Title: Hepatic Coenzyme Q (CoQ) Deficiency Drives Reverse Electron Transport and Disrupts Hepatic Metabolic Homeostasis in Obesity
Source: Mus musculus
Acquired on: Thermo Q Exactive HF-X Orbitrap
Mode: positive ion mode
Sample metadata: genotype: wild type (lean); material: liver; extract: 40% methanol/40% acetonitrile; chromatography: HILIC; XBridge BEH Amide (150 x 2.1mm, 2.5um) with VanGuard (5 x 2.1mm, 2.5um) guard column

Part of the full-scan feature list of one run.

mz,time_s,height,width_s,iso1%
260.045,149,1.9e4,7,-
247.043,151,1.2e5,15,-
188.092,151,4.6e4,8,-
238.937,151,4.0e4,15,-
162.006,151,3.2e4,138,-
240.934,151,2.2e4,11,-
155.950,151,2.2e4,11,-
129.052,151,2.0e4,14,-
156.934,152,4.6e4,25,-
380.256,152,3.7e4,7,-
192.007,152,2.3e4,8,-
196.154,152,2.0e4,15,-
216.890,152,1.9e4,10,-
269.096,154,5.1e4,7,-
254.058,154,4.9e4,7,-
137.059,154,3.7e4,11,-
214.893,154,2.7e4,12,-
300.126,154,2.6e4,32,-
102.038,154,2.3e4,7,-
199.958,154,2.2e4,25,-
131.016,154,2.1e4,8,-
166.086,154,1.9e4,33,-
269.101,155,2.1e5,7,-
121.040,155,6.2e4,8,-
191.023,155,5.6e4,7,-
290.086,155,4.5e4,5,-
422.098,155,4.3e4,7,-
158.100,155,1.8e4,8,-
150.113,156,4.7e4,10,-
308.762,156,4.5e4,13,-
139.050,156,4.4e4,10,-
306.765,156,3.1e4,11,-
330.137,156,2.6e4,16,-
80.949,158,2.1e5,22,-
190.848,158,1.1e5,20,-
152.071,158,7.8e4,22,-
250.804,158,7.1e4,13,-
267.059,158,5.7e4,5,-
248.807,158,5.3e4,14,-
196.083,158,5.0e4,10,-
